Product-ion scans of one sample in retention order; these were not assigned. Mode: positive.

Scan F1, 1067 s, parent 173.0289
tall, above 33% of base peak: [159.0134]
medium, 8-33%: [130.9821; 144.9978; 173.0292]
short, below 8%: [116.9664; 131.0858; 145.1014; 155.0705; 156.9978]

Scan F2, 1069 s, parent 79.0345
tall, above 33% of base peak: [61.0109; 63.9979]
medium, 8-33%: [62.0187]

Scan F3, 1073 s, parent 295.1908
tall, above 33% of base peak: [57.0702; 85.0287; 175.1120; 221.1176; 295.1890]
medium, 8-33%: [83.0858; 90.9769; 95.0859; 101.0235; 121.1016; 133.1015; 139.1122; 179.1071; 193.1229; 203.1068; 239.1282; 277.1229; 277.1596]

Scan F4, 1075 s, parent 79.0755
tall, above 33% of base peak: [61.0109; 63.9979]
medium, 8-33%: [62.0187]

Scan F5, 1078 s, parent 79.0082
tall, above 33% of base peak: [61.0108; 63.9979]
medium, 8-33%: [62.0187]

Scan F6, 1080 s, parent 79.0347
tall, above 33% of base peak: [61.0108; 63.9979]
medium, 8-33%: [62.0187]

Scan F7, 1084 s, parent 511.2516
tall, above 33% of base peak: [511.2534]
short, below 8%: [60.9040; 87.0235; 162.9048; 209.9674; 210.0871; 274.8527; 449.2668; 467.3124; 493.2569; 493.2932; 493.3304]

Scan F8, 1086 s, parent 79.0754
tall, above 33% of base peak: [61.0109; 63.9979]
medium, 8-33%: [62.0187]

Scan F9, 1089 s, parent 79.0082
tall, above 33% of base peak: [61.0109; 63.9979]
medium, 8-33%: [62.0187]

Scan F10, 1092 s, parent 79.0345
tall, above 33% of base peak: [61.0109; 63.9979]
medium, 8-33%: [62.0187]

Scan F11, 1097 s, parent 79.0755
tall, above 33% of base peak: [61.0109; 63.9980]
medium, 8-33%: [62.0187]

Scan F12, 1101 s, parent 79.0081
tall, above 33% of base peak: [61.0109; 63.9979]
medium, 8-33%: [62.0187]

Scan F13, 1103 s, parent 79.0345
tall, above 33% of base peak: [61.0109; 63.9979]
medium, 8-33%: [62.0187]

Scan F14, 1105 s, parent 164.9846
tall, above 33% of base peak: [119.0192; 133.0349]
medium, 8-33%: [101.0087; 104.9636; 105.0035; 137.0298; 151.0456]
short, below 8%: [86.9930; 119.0858; 122.9742; 137.0961; 147.0810]

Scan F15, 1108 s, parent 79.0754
tall, above 33% of base peak: [61.0109; 63.9979]
medium, 8-33%: [62.0187]

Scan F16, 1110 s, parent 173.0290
tall, above 33% of base peak: [159.0134]
medium, 8-33%: [130.9821; 144.9977; 173.0292]
short, below 8%: [116.9664; 156.9978]

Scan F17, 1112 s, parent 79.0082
tall, above 33% of base peak: [61.0109; 63.9979]
medium, 8-33%: [62.0187]

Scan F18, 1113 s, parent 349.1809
tall, above 33% of base peak: [349.1810]
short, below 8%: [62.9817; 81.0699; 93.0699; 95.0856; 101.0335; 107.0856; 109.1015; 121.1015; 133.1012; 302.8074; 303.1945; 303.2313; 317.1726; 317.2102; 331.1700; 331.1891; 331.2253]

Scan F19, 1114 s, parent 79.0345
tall, above 33% of base peak: [61.0109; 63.9979]
medium, 8-33%: [62.0187]

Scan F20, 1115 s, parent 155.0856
tall, above 33% of base peak: [155.0858]
medium, 8-33%: [106.9438; 108.9594; 122.9750]
short, below 8%: [73.0762; 108.9904; 118.9437; 120.9594; 124.9543; 126.9700; 127.0010; 136.9542; 138.9698; 140.9853; 153.0701]

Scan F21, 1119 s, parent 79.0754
tall, above 33% of base peak: [61.0109; 63.9979]
medium, 8-33%: [62.0187]

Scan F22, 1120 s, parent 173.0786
tall, above 33% of base peak: [159.0134; 173.0788]
medium, 8-33%: [130.9820; 144.9977]
short, below 8%: [116.9663; 156.9977]

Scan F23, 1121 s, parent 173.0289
tall, above 33% of base peak: [159.0134]
medium, 8-33%: [130.9821; 144.9977; 173.0292]
short, below 8%: [116.9663; 145.1015; 156.9979]

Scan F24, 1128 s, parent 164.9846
tall, above 33% of base peak: [119.0192; 133.0348]
medium, 8-33%: [101.0086; 104.9635; 105.0035; 137.0298; 151.0454]
short, below 8%: [68.9823; 86.9929; 119.0856; 123.0443; 137.0964]

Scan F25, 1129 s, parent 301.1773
tall, above 33% of base peak: [301.1783]
medium, 8-33%: [255.2109; 283.2059]
short, below 8%: [95.0858; 109.1014; 121.1013; 123.1173; 133.1016; 145.1013; 147.1171; 157.1013; 159.1173; 171.1175; 173.1328; 199.1485; 241.1593; 269.1533; 283.1696]

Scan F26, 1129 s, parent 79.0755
tall, above 33% of base peak: [61.0109; 63.9979]
medium, 8-33%: [62.0187]

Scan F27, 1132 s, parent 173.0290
tall, above 33% of base peak: [159.0135]
medium, 8-33%: [130.9821; 144.9978; 173.0292]
short, below 8%: [116.9664; 131.0858; 145.1013; 156.9978]

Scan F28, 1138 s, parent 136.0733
tall, above 33% of base peak: [136.0759]
medium, 8-33%: [83.0526; 91.0545; 108.0892; 115.9052; 118.0654]
short, below 8%: [73.9975; 104.9279]

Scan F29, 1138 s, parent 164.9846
tall, above 33% of base peak: [119.0191; 133.0347]
medium, 8-33%: [101.0085; 104.9635; 105.0035; 137.0297; 151.0454]
short, below 8%: [86.9929]

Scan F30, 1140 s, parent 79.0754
tall, above 33% of base peak: [63.9979]
medium, 8-33%: [61.0108; 62.0187]

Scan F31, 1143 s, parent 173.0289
tall, above 33% of base peak: [159.0134]
medium, 8-33%: [130.9821; 144.9977; 173.0292]
short, below 8%: [116.9664; 156.9978]

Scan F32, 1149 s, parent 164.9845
tall, above 33% of base peak: [119.0192; 133.0348]
medium, 8-33%: [101.0085; 104.9635; 105.0035; 137.0297; 151.0455]
short, below 8%: [86.9929; 122.9743]

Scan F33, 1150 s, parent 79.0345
tall, above 33% of base peak: [61.0109; 63.9979]
medium, 8-33%: [62.0187]

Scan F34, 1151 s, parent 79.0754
tall, above 33% of base peak: [61.0109; 63.9979]
medium, 8-33%: [62.0187]

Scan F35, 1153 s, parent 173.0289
tall, above 33% of base peak: [159.0134]
medium, 8-33%: [130.9821; 144.9977; 173.0291]
short, below 8%: [116.9664; 156.9978]

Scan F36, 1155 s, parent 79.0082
tall, above 33% of base peak: [61.0109; 63.9979]
medium, 8-33%: [62.0187]

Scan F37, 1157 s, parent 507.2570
tall, above 33% of base peak: [507.2583]
medium, 8-33%: [371.1632]
short, below 8%: [57.9058; 62.9821; 109.1019; 185.0425; 353.3665; 375.1356; 489.2970]

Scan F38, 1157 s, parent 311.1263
tall, above 33% of base peak: [142.9388; 311.1268]
short, below 8%: [57.0701; 207.2204]

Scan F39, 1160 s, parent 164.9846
tall, above 33% of base peak: [119.0192; 133.0347]
medium, 8-33%: [101.0085; 104.9636; 105.0035; 137.0298]
short, below 8%: [86.9930; 151.0454]

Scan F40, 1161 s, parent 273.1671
tall, above 33% of base peak: [255.1746; 273.1674]
short, below 8%: [90.9769; 185.1327; 213.1278; 227.1797]

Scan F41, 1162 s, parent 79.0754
tall, above 33% of base peak: [61.0109; 63.9979]
medium, 8-33%: [62.0187]

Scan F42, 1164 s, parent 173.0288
tall, above 33% of base peak: [159.0134]
medium, 8-33%: [130.9821; 144.9977; 173.0291]
short, below 8%: [116.9664; 156.9978]

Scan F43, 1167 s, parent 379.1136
tall, above 33% of base peak: [142.9388; 311.1265]

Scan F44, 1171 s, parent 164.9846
tall, above 33% of base peak: [119.0191; 133.0348]
medium, 8-33%: [101.0086; 105.0034; 137.0297; 151.0456]
short, below 8%: [86.9929; 104.9637]

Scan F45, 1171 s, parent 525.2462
tall, above 33% of base peak: [82.9171; 154.9515; 389.1681; 481.3289; 493.3303; 507.3089; 521.3755]
medium, 8-33%: [179.0344; 255.7208]

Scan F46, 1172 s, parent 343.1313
tall, above 33% of base peak: [142.9388; 311.1266; 343.1318]
medium, 8-33%: [240.2328]
short, below 8%: [109.1013; 121.1014; 133.1017; 159.1173; 311.2009; 325.1806; 325.2135]

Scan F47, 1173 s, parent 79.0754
tall, above 33% of base peak: [61.0108; 63.9979]
medium, 8-33%: [62.0187]

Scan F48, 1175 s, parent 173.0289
tall, above 33% of base peak: [159.0134]
medium, 8-33%: [130.9821; 144.9977; 173.0291]
short, below 8%: [116.9664; 156.9977]

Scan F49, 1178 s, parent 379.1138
tall, above 33% of base peak: [142.9389; 311.1266]

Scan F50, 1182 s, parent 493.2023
tall, above 33% of base peak: [357.1479; 413.3247]
medium, 8-33%: [311.1270; 425.2148]
short, below 8%: [90.9769; 135.0033; 207.9507; 207.9606; 365.1939; 475.2848]

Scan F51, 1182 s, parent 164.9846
tall, above 33% of base peak: [119.0192; 133.0348]
medium, 8-33%: [101.0086; 105.0036; 137.0298; 151.0456]
short, below 8%: [86.9929; 104.9636]

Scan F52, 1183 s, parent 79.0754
tall, above 33% of base peak: [61.0109; 63.9979]
medium, 8-33%: [62.0187]

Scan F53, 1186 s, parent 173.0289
tall, above 33% of base peak: [159.0134]
medium, 8-33%: [130.9821; 144.9978; 173.0292]
short, below 8%: [116.9664; 156.9978]

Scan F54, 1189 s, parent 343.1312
tall, above 33% of base peak: [343.1320]
medium, 8-33%: [142.9389; 240.2323; 311.1270]
short, below 8%: [62.9819; 114.8523; 121.1017; 152.0598; 182.2213; 192.9164; 265.2823; 271.1509; 304.7671; 311.1606; 311.2005; 325.2152]

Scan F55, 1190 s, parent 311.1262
tall, above 33% of base peak: [142.9388; 311.1266]

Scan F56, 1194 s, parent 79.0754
tall, above 33% of base peak: [61.0109; 63.9979]
medium, 8-33%: [62.0187]

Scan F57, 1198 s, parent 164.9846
tall, above 33% of base peak: [119.0192]
medium, 8-33%: [101.0087; 105.0036; 133.0348; 137.0298; 151.0455]
short, below 8%: [86.9930; 104.9636]

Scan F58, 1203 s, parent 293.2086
tall, above 33% of base peak: [293.2092]
medium, 8-33%: [52.0517; 95.0856; 235.0429; 286.2073]

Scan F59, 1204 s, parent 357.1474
tall, above 33% of base peak: [357.1476]
short, below 8%: [55.0119; 55.0275; 62.9820; 142.9389; 150.0791; 186.0296; 238.8037; 321.2404]

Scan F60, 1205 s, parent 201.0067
tall, above 33% of base peak: [64.9777; 68.0260; 72.9447; 89.1261; 118.9511; 145.1013; 159.0137; 159.1172]

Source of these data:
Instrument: Q Exactive HF
Study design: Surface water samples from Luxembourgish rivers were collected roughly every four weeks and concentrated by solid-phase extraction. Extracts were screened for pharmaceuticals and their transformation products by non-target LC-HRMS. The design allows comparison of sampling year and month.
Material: river surface water
Extract: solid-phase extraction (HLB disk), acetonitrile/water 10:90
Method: LC-HRMS Q Exactive HF, positive mode
Setting: river, Luxembourg monitoring
Project: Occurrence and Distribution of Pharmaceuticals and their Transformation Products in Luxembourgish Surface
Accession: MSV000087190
